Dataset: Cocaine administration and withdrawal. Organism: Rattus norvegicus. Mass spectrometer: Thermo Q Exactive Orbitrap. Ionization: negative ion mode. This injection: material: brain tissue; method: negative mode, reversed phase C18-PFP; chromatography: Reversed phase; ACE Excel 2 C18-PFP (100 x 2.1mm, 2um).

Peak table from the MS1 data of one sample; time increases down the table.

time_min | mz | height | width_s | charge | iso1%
5.39 | 925.2 | 2.5e4 | 3 | - | -
5.39 | 799.7 | 2.3e4 | 2 | - | -
5.39 | 514.2 | 2.2e4 | 3 | - | -
5.39 | 944.7 | 1.8e4 | 2 | - | -
5.39 | 398.3 | 1.4e4 | 3 | - | -
5.39 | 179.1 | 1.4e4 | 3 | - | -
5.39 | 572.0 | 1.4e4 | 3 | - | -
5.39 | 785.5 | 1.3e4 | 2 | - | -
5.39 | 670.6 | 1.3e4 | 3 | - | -
5.39 | 361.5 | 1.3e4 | 2 | - | -
5.39 | 911.8 | 1.2e4 | 4 | - | -
5.39 | 952.0 | 1.1e4 | 3 | - | -
5.39 | 763.6 | 1.1e4 | 2 | - | -
5.39 | 95.0 | 1.0e4 | 4 | - | -
5.39 | 574.1 | 1.0e4 | 3 | - | -
5.39 | 837.6 | 9.4e3 | 3 | - | -
5.39 | 723.9 | 8.5e3 | 2 | - | -
5.40 | 900.4 | 3.4e4 | 6 | - | -
5.40 | 728.3 | 2.6e4 | 2 | - | -
5.40 | 205.1 | 1.4e4 | 3 | - | -
5.40 | 159.0 | 1.1e4 | 3 | - | -
5.40 | 406.6 | 9.6e3 | 3 | - | -
5.40 | 713.2 | 9.0e3 | 3 | - | -
5.40 | 960.3 | 9.0e3 | 3 | - | -
5.40 | 462.5 | 8.4e3 | 2 | - | -
5.40 | 459.5 | 3.6e4 | 4 | - | -
5.40 | 926.5 | 3.0e4 | 3 | - | -
5.40 | 413.1 | 3.0e4 | 2 | - | -
5.40 | 535.5 | 2.7e4 | 2 | - | -
5.40 | 895.5 | 2.6e4 | 5 | - | -
5.40 | 912.6 | 2.3e4 | 1 | - | -
5.40 | 229.2 | 2.2e4 | 1 | - | -
5.40 | 918.9 | 1.6e4 | 3 | - | -
5.40 | 698.5 | 1.3e4 | 2 | - | -
5.40 | 171.2 | 1.2e4 | 3 | - | -
5.40 | 422.8 | 1.0e4 | 2 | - | -
5.40 | 230.3 | 6.1e3 | 3 | - | -
5.41 | 393.0 | 2.7e4 | 2 | - | -
5.41 | 776.2 | 2.6e4 | 1 | - | -
5.41 | 664.3 | 2.5e4 | 3 | - | -
5.41 | 688.8 | 1.6e4 | 4 | - | -
5.41 | 87.1 | 1.6e4 | 5 | - | -
5.41 | 405.4 | 1.4e4 | 4 | - | -
5.41 | 827.9 | 8.9e3 | 2 | - | -
5.41 | 487.5 | 6.6e3 | 2 | - | -
5.42 | 517.5 | 3.6e4 | 5 | - | -
5.42 | 373.4 | 2.3e4 | 6 | - | -
5.42 | 951.6 | 1.9e4 | 3 | - | -
5.42 | 902.0 | 1.4e4 | 3 | - | -
5.42 | 227.4 | 1.4e4 | 3 | - | -
5.42 | 682.8 | 1.1e4 | 3 | - | -
5.42 | 483.3 | 3.7e4 | 1 | - | -
5.42 | 774.8 | 3.4e4 | 3 | - | -
5.42 | 651.6 | 2.6e4 | 2 | - | -
5.42 | 924.0 | 2.2e4 | 3 | - | -
5.42 | 672.8 | 1.8e4 | 3 | - | -
5.42 | 798.8 | 1.4e4 | 3 | - | -
5.42 | 894.6 | 1.3e4 | 2 | - | -
5.42 | 681.6 | 1.3e4 | 3 | - | -
5.42 | 856.0 | 1.1e4 | 5 | - | -
5.42 | 479.4 | 1.1e4 | 7 | - | -
5.42 | 541.4 | 6.4e3 | 3 | - | -
5.43 | 851.2 | 3.5e4 | 3 | - | -
5.43 | 756.7 | 3.4e4 | 2 | - | -
5.43 | 750.5 | 3.1e4 | 4 | - | -
5.43 | 299.3 | 2.7e4 | 9 | - | -
5.43 | 506.2 | 1.8e4 | 3 | - | -
5.43 | 683.6 | 1.6e4 | 3 | - | -
5.43 | 223.1 | 1.3e4 | 2 | - | -
5.43 | 689.6 | 1.1e4 | 3 | - | -
5.43 | 818.6 | 9.2e3 | 3 | - | -
5.43 | 623.5 | 9.1e3 | 4 | - | -
5.44 | 806.6 | 3.8e4 | 3 | - | -
5.44 | 641.6 | 3.3e4 | 2 | - | -
5.44 | 409.4 | 3.2e4 | 2 | - | -
5.44 | 709.5 | 2.4e4 | 2 | - | -
5.44 | 665.6 | 2.3e4 | 2 | - | -
5.44 | 319.5 | 2.2e4 | 2 | - | -
5.44 | 686.3 | 2.2e4 | 3 | - | -
5.44 | 974.0 | 1.7e4 | 2 | - | -
5.44 | 730.6 | 1.6e4 | 2 | - | -
5.44 | 386.4 | 1.0e4 | 3 | - | -
5.44 | 920.4 | 8.8e3 | 3 | - | -
5.44 | 367.6 | 3.6e4 | 2 | - | -
5.44 | 634.9 | 3.5e4 | 3 | - | -
5.44 | 810.6 | 3.4e4 | 2 | - | -
5.44 | 323.3 | 2.6e4 | 2 | - | -
5.44 | 947.0 | 2.0e4 | 2 | - | -
5.44 | 360.4 | 2.0e4 | 2 | - | -
5.44 | 752.2 | 1.9e4 | 2 | - | -
5.44 | 243.3 | 1.9e4 | 2 | - | -
5.44 | 404.4 | 1.7e4 | 2 | - | -
5.44 | 941.9 | 1.5e4 | 3 | - | -
5.44 | 401.3 | 1.5e4 | 5 | - | -
5.44 | 503.3 | 1.4e4 | 2 | - | -
5.44 | 89.1 | 1.4e4 | 3 | - | -
5.44 | 220.2 | 1.3e4 | 3 | - | -
5.44 | 505.0 | 1.2e4 | 3 | - | -
5.44 | 939.1 | 7.1e3 | 3 | - | -
5.45 | 702.7 | 3.0e4 | 3 | - | -
5.45 | 129.1 | 2.6e4 | 2 | - | -
5.45 | 823.5 | 2.5e4 | 7 | - | -
5.45 | 457.4 | 1.8e4 | 2 | - | -
5.45 | 692.9 | 6.7e3 | 3 | - | -
5.45 | 439.4 | 3.0e4 | 4 | - | -
5.45 | 690.6 | 2.1e4 | 4 | - | -
5.45 | 593.6 | 1.8e4 | 2 | - | -
5.45 | 719.8 | 1.7e4 | 3 | - | -
5.45 | 433.4 | 1.6e4 | 2 | - | -
5.45 | 335.4 | 1.1e4 | 4 | - | -
5.46 | 366.0 | 3.7e4 | 2 | - | -
5.46 | 731.5 | 3.6e4 | 3 | - | -
5.46 | 685.3 | 3.0e4 | 3 | - | -
5.46 | 926.3 | 2.2e4 | 4 | - | -
5.46 | 792.5 | 1.4e4 | 5 | - | -
5.46 | 989.6 | 1.3e4 | 2 | - | -
5.46 | 670.8 | 1.2e4 | 6 | - | -
5.46 | 811.7 | 1.2e4 | 4 | - | -
5.46 | 225.2 | 1.1e4 | 6 | - | -
5.46 | 452.5 | 7.5e3 | 5 | - | -
5.47 | 837.7 | 3.8e4 | 3 | - | -
5.47 | 789.6 | 3.4e4 | 6 | - | -
5.47 | 665.0 | 3.3e4 | 3 | - | -
5.47 | 941.4 | 3.1e4 | 5 | - | -
5.47 | 314.2 | 3.0e4 | 5 | - | -
5.47 | 865.0 | 2.9e4 | 3 | - | -
5.47 | 868.0 | 2.9e4 | 3 | - | -
5.47 | 547.9 | 2.3e4 | 3 | - | -
5.47 | 914.4 | 2.3e4 | 2 | - | -
5.47 | 84.9 | 1.8e4 | 2 | - | -
5.47 | 215.3 | 1.5e4 | 5 | - | -
5.48 | 448.5 | 3.6e4 | 3 | - | -
5.48 | 379.1 | 3.4e4 | 4 | - | -
5.48 | 757.7 | 2.9e4 | 4 | - | -
5.48 | 355.1 | 2.8e4 | 4 | - | -
5.48 | 476.4 | 2.7e4 | 4 | - | -
5.48 | 316.3 | 2.3e4 | 4 | - | -
5.48 | 423.3 | 2.2e4 | 4 | - | -
5.48 | 614.7 | 1.9e4 | 3 | - | -
5.48 | 793.8 | 1.9e4 | 2 | - | -
5.48 | 912.0 | 1.8e4 | 3 | - | -
5.48 | 413.3 | 1.8e4 | 2 | - | -
5.48 | 201.1 | 1.5e4 | 2 | - | -
5.48 | 980.2 | 1.5e4 | 2 | - | -
5.48 | 826.4 | 1.4e4 | 4 | - | -
5.48 | 391.2 | 1.3e4 | 3 | - | -
5.48 | 437.5 | 1.3e4 | 5 | - | -
5.48 | 713.6 | 1.3e4 | 4 | - | -
5.48 | 699.0 | 1.2e4 | 2 | - | -
5.48 | 910.4 | 2.8e4 | 6 | - | -
5.48 | 742.4 | 2.6e4 | 3 | - | -
5.48 | 943.3 | 2.3e4 | 4 | - | -
5.48 | 854.4 | 2.1e4 | 2 | - | -
5.48 | 93.0 | 1.5e4 | 6 | - | -
5.48 | 143.1 | 1.5e4 | 7 | - | -
5.48 | 977.3 | 7.2e3 | 7 | - | -
5.49 | 648.6 | 3.3e4 | 10 | - | -
5.49 | 427.1 | 2.8e4 | 1 | 1 | 30
5.49 | 407.2 | 2.5e4 | 4 | - | -
5.49 | 910.0 | 2.5e4 | 4 | - | -
5.49 | 279.4 | 2.3e4 | 1 | - | -
5.49 | 378.1 | 2.3e4 | 2 | - | -
5.49 | 852.3 | 2.0e4 | 4 | - | -
5.49 | 629.4 | 1.8e4 | 5 | - | -
5.49 | 798.6 | 1.8e4 | 5 | - | -
5.49 | 229.2 | 1.6e4 | 1 | - | -
5.49 | 199.1 | 1.5e4 | 5 | - | -
5.49 | 441.3 | 1.4e4 | 5 | - | -
5.49 | 94.9 | 1.2e4 | 1 | - | -
5.49 | 429.2 | 9.4e3 | 4 | - | -
5.49 | 436.9 | 8.7e3 | 3 | - | -
5.49 | 105.1 | 8.7e3 | 2 | - | -
5.49 | 389.1 | 7.9e3 | 2 | - | -
5.49 | 392.5 | 3.3e4 | 5 | - | -
5.49 | 415.1 | 2.8e4 | 1 | - | -
5.49 | 658.8 | 2.7e4 | 4 | - | -
5.49 | 932.9 | 2.3e4 | 5 | 1 | 57
5.49 | 956.1 | 1.9e4 | 4 | - | -
5.49 | 938.9 | 1.7e4 | 2 | 1 | 70
5.49 | 291.3 | 1.5e4 | 2 | - | -
5.49 | 628.4 | 1.2e4 | 4 | - | -
5.49 | 395.3 | 1.1e4 | 4 | - | -
5.49 | 600.9 | 1.1e4 | 2 | - | -
5.49 | 631.5 | 8.4e3 | 3 | - | -
5.49 | 368.6 | 6.2e3 | 5 | - | -
5.50 | 819.9 | 2.5e4 | 2 | - | -
5.50 | 915.1 | 2.4e4 | 7 | - | -
5.50 | 672.6 | 2.0e4 | 3 | - | -
5.50 | 960.0 | 1.2e4 | 4 | - | -
5.50 | 465.5 | 9.4e3 | 4 | - | -
5.50 | 954.5 | 8.3e3 | 4 | - | -
5.50 | 654.5 | 7.8e3 | 6 | - | -
5.51 | 869.8 | 2.7e4 | 5 | - | -
5.51 | 855.5 | 2.5e4 | 2 | 1 | 86
5.51 | 903.9 | 1.8e4 | 4 | - | -
5.51 | 688.9 | 1.7e4 | 4 | - | -
5.51 | 728.6 | 1.7e4 | 4 | - | -
5.51 | 951.3 | 1.5e4 | 3 | - | -
5.51 | 908.0 | 1.3e4 | 3 | - | -
5.51 | 906.1 | 1.2e4 | 3 | - | -
5.51 | 632.0 | 1.1e4 | 4 | - | -
5.51 | 101.0 | 1.0e4 | 4 | - | -
5.51 | 596.6 | 1.0e4 | 4 | - | -
5.51 | 348.4 | 9.6e3 | 3 | - | -
5.51 | 674.7 | 8.7e3 | 5 | - | -
5.51 | 813.0 | 8.6e3 | 3 | - | -
5.51 | 716.5 | 6.6e3 | 4 | - | -
5.51 | 804.8 | 6.6e3 | 3 | - | -
5.51 | 663.8 | 3.8e4 | 5 | - | -
5.51 | 825.7 | 3.3e4 | 9 | 1 | 64
5.51 | 958.0 | 2.8e4 | 4 | - | -
5.51 | 404.5 | 2.1e4 | 3 | - | -
5.51 | 320.4 | 2.0e4 | 2 | - | -
5.51 | 840.0 | 1.9e4 | 3 | - | -
5.51 | 383.3 | 1.6e4 | 4 | - | -
5.51 | 221.2 | 1.4e4 | 2 | - | -
5.51 | 227.2 | 1.4e4 | 4 | - | -
5.51 | 406.6 | 1.3e4 | 2 | - | -
5.51 | 919.3 | 1.1e4 | 2 | - | -
5.51 | 272.3 | 9.3e3 | 2 | - | -
5.51 | 480.6 | 8.2e3 | 3 | - | -
5.52 | 932.0 | 3.7e4 | 11 | 1 | 52
5.52 | 914.0 | 2.6e4 | 3 | - | -
5.52 | 882.1 | 1.9e4 | 4 | - | -
5.52 | 758.7 | 1.5e4 | 4 | - | -
5.52 | 113.0 | 1.3e4 | 30 | - | -
5.52 | 892.3 | 1.2e4 | 6 | - | -
5.52 | 955.1 | 1.1e4 | 3 | - | -
5.52 | 762.7 | 9.3e3 | 4 | - | -
5.52 | 385.5 | 8.4e3 | 4 | - | -
5.52 | 499.6 | 8.3e3 | 3 | - | -
5.52 | 985.1 | 6.8e3 | 3 | - | -
5.53 | 894.9 | 3.5e4 | 16 | - | -
5.53 | 372.3 | 2.4e4 | 2 | - | -
5.53 | 756.7 | 1.7e4 | 4 | - | -
5.53 | 842.5 | 1.7e4 | 3 | - | -
5.53 | 819.4 | 1.5e4 | 3 | - | -
5.53 | 398.5 | 1.5e4 | 4 | - | -
5.53 | 925.8 | 1.4e4 | 5 | - | -
5.53 | 942.4 | 1.3e4 | 4 | - | -
5.53 | 532.9 | 1.3e4 | 2 | 1 | 55
5.53 | 830.6 | 1.3e4 | 5 | - | -
5.53 | 865.3 | 1.0e4 | 7 | - | -
5.53 | 642.7 | 8.6e3 | 4 | - | -
5.53 | 467.5 | 7.4e3 | 3 | - | -
5.53 | 812.1 | 7.2e3 | 4 | - | -
5.53 | 708.1 | 6.2e3 | 2 | - | -
5.54 | 651.5 | 3.7e4 | 2 | 1 | 46
5.54 | 382.1 | 3.6e4 | 2 | - | -
5.54 | 896.8 | 2.7e4 | 4 | - | -
5.54 | 820.3 | 2.6e4 | 4 | - | -
5.54 | 959.1 | 1.9e4 | 4 | - | -
5.54 | 602.2 | 1.7e4 | 2 | - | -
5.54 | 391.7 | 1.6e4 | 4 | - | -
5.54 | 666.8 | 1.4e4 | 3 | - | -
5.54 | 981.2 | 1.1e4 | 4 | - | -
5.54 | 327.4 | 8.7e3 | 4 | - | -
5.54 | 535.6 | 8.6e3 | 3 | - | -
5.54 | 562.6 | 8.5e3 | 5 | - | -
5.54 | 449.5 | 7.6e3 | 7 | - | -
5.54 | 623.7 | 6.5e3 | 4 | - | -
5.54 | 443.5 | 6.3e3 | 5 | - | -
5.54 | 135.1 | 5.9e3 | 3 | - | -
5.54 | 891.1 | 3.1e4 | 5 | - | -
5.54 | 924.2 | 2.1e4 | 7 | - | -
5.54 | 856.7 | 2.1e4 | 2 | - | -
5.54 | 916.0 | 2.0e4 | 5 | - | -
5.54 | 687.6 | 1.9e4 | 2 | - | -
5.54 | 690.3 | 1.6e4 | 4 | - | -
5.54 | 866.6 | 1.4e4 | 2 | 1 | 44
5.54 | 792.0 | 9.0e3 | 3 | - | -
5.54 | 678.6 | 8.9e3 | 6 | - | -
5.54 | 594.7 | 8.6e3 | 4 | - | -
5.54 | 796.6 | 8.2e3 | 3 | - | -
5.54 | 521.6 | 7.6e3 | 11 | - | -
5.54 | 412.4 | 6.1e3 | 4 | - | -
5.55 | 659.7 | 2.7e4 | 3 | - | -
5.55 | 899.3 | 2.7e4 | 6 | - | -
5.55 | 956.7 | 2.5e4 | 4 | - | -
5.55 | 701.6 | 2.1e4 | 7 | - | -
5.55 | 917.8 | 1.6e4 | 3 | - | -
5.55 | 868.6 | 1.4e4 | 4 | - | -
5.55 | 707.0 | 1.2e4 | 4 | - | -
5.55 | 840.5 | 1.1e4 | 9 | 1 | 78
5.55 | 724.7 | 1.0e4 | 4 | - | -
5.55 | 714.6 | 8.0e3 | 3 | - | -
5.55 | 995.0 | 7.2e3 | 4 | - | -
5.55 | 681.5 | 5.9e3 | 2 | - | -
5.56 | 822.1 | 3.5e4 | 8 | - | -
5.56 | 433.4 | 1.8e4 | 4 | - | -
5.56 | 129.0 | 1.8e4 | 7 | - | -
5.56 | 341.1 | 1.5e4 | 4 | - | -
5.56 | 398.9 | 1.3e4 | 2 | - | -
5.56 | 811.3 | 1.2e4 | 4 | - | -
5.56 | 709.8 | 8.5e3 | 3 | - | -
5.56 | 626.9 | 8.1e3 | 4 | - | -
5.56 | 948.7 | 7.8e3 | 3 | - | -
5.56 | 720.7 | 7.3e3 | 4 | - | -
5.56 | 322.5 | 6.9e3 | 3 | - | -
5.56 | 918.3 | 1.7e4 | 4 | - | -
5.56 | 829.5 | 1.4e4 | 7 | - | -
5.56 | 400.3 | 8.7e3 | 4 | - | -
5.56 | 798.2 | 8.5e3 | 6 | - | -
5.56 | 794.2 | 8.4e3 | 4 | - | -
5.56 | 907.0 | 7.5e3 | 4 | 1 | 70
5.56 | 239.3 | 7.2e3 | 2 | - | -
5.56 | 624.9 | 6.5e3 | 7 | - | -
5.57 | 394.3 | 2.6e4 | 3 | - | -
5.57 | 896.0 | 2.5e4 | 6 | - | -
5.57 | 844.6 | 1.9e4 | 6 | - | -
5.57 | 650.8 | 1.7e4 | 8 | - | -
5.57 | 938.3 | 1.6e4 | 3 | - | -
5.57 | 630.9 | 1.6e4 | 4 | - | -
5.57 | 908.4 | 1.5e4 | 6 | - | -
5.57 | 806.3 | 1.5e4 | 7 | - | -
5.57 | 920.1 | 1.5e4 | 3 | - | -
5.57 | 966.7 | 1.3e4 | 3 | - | -
5.57 | 576.5 | 1.2e4 | 3 | - | -
5.57 | 371.4 | 1.2e4 | 4 | - | -
5.57 | 971.7 | 1.1e4 | 6 | - | -
5.57 | 730.6 | 1.1e4 | 5 | - | -
5.57 | 528.7 | 1.0e4 | 3 | - | -
5.57 | 643.4 | 1.0e4 | 2 | - | -
5.57 | 406.3 | 8.9e3 | 3 | - | -
5.57 | 604.6 | 8.4e3 | 6 | - | -
5.57 | 742.4 | 7.1e3 | 3 | - | -
5.58 | 692.4 | 3.4e4 | 3 | - | -
5.58 | 611.0 | 3.3e4 | 5 | - | -
5.58 | 323.2 | 2.6e4 | 5 | - | -
5.58 | 954.0 | 2.5e4 | 2 | - | -
5.58 | 325.4 | 2.5e4 | 2 | 1 | 32
5.58 | 475.5 | 2.4e4 | 4 | - | -
5.58 | 688.9 | 2.3e4 | 2 | - | -
5.58 | 649.6 | 2.3e4 | 3 | - | -
5.58 | 361.4 | 1.9e4 | 2 | - | -
5.58 | 752.6 | 1.9e4 | 2 | - | -
5.58 | 183.1 | 1.8e4 | 4 | - | -
5.58 | 430.4 | 1.6e4 | 1 | - | -
5.58 | 121.0 | 1.6e4 | 7 | - | -
5.58 | 882.5 | 1.6e4 | 6 | - | -
5.58 | 397.4 | 1.4e4 | 2 | - | -
5.58 | 304.2 | 1.3e4 | 3 | - | -
5.58 | 936.1 | 1.3e4 | 3 | - | -
5.58 | 704.4 | 1.2e4 | 4 | - | -
5.58 | 395.7 | 1.1e4 | 5 | - | -
5.58 | 313.4 | 1.0e4 | 2 | - | -
5.58 | 453.3 | 9.7e3 | 2 | - | -
5.58 | 787.4 | 8.4e3 | 6 | - | -
5.58 | 435.4 | 7.8e3 | 7 | - | -
5.58 | 750.3 | 7.6e3 | 3 | - | -
5.58 | 353.4 | 3.4e4 | 3 | - | -
5.58 | 923.8 | 2.4e4 | 3 | - | -
5.58 | 410.4 | 1.8e4 | 3 | - | -
5.58 | 843.5 | 1.6e4 | 6 | - | -
5.58 | 788.7 | 1.5e4 | 3 | - | -
5.58 | 680.6 | 1.5e4 | 4 | - | -
5.58 | 606.0 | 1.2e4 | 5 | - | -
5.58 | 151.1 | 1.2e4 | 2 | - | -
5.58 | 982.7 | 1.2e4 | 2 | - | -
5.58 | 828.5 | 1.1e4 | 4 | - | -
5.58 | 617.7 | 1.0e4 | 3 | - | -
5.58 | 597.4 | 9.8e3 | 4 | - | -
5.58 | 599.5 | 8.1e3 | 5 | - | -
5.58 | 572.2 | 7.9e3 | 6 | - | -
5.59 | 658.7 | 3.3e4 | 2 | - | -
5.59 | 673.7 | 3.1e4 | 2 | - | -
5.59 | 913.1 | 3.0e4 | 2 | - | -
5.59 | 398.3 | 2.5e4 | 2 | - | -
5.59 | 964.9 | 2.5e4 | 2 | 1 | 97
5.59 | 418.4 | 2.4e4 | 4 | - | -
5.59 | 406.7 | 1.9e4 | 2 | - | -
5.59 | 963.7 | 1.6e4 | 3 | - | -
5.59 | 642.3 | 1.5e4 | 4 | - | -
5.59 | 171.1 | 1.4e4 | 13 | - | -
5.59 | 605.6 | 1.3e4 | 2 | - | -
5.59 | 434.4 | 1.0e4 | 5 | - | -
5.59 | 791.3 | 9.8e3 | 6 | - | -
5.59 | 921.4 | 6.7e3 | 3 | - | -
5.59 | 123.0 | 5.9e3 | 5 | - | -
5.60 | 660.7 | 3.1e4 | 6 | - | -
5.60 | 902.6 | 3.0e4 | 4 | - | -
5.60 | 231.3 | 1.9e4 | 2 | - | -
5.60 | 461.4 | 1.6e4 | 6 | - | -
5.60 | 668.5 | 1.5e4 | 2 | - | -
5.60 | 399.3 | 1.4e4 | 3 | - | -
5.60 | 671.7 | 1.2e4 | 2 | - | -
5.60 | 978.9 | 1.1e4 | 4 | - | -
5.60 | 595.4 | 1.1e4 | 4 | - | -
5.60 | 401.4 | 1.0e4 | 2 | - | -
5.60 | 779.3 | 8.3e3 | 4 | - | -
5.60 | 170.1 | 7.5e3 | 2 | - | -
5.60 | 197.1 | 7.4e3 | 6 | - | -
5.60 | 687.4 | 3.0e4 | 3 | - | -
5.60 | 756.6 | 2.9e4 | 5 | - | -
5.60 | 630.5 | 2.7e4 | 3 | - | -
5.60 | 343.0 | 2.1e4 | 2 | - | -
5.60 | 792.6 | 2.0e4 | 4 | - | -
5.60 | 830.5 | 1.8e4 | 2 | - | -
5.60 | 952.1 | 1.7e4 | 3 | - | -
5.60 | 941.6 | 1.7e4 | 7 | - | -
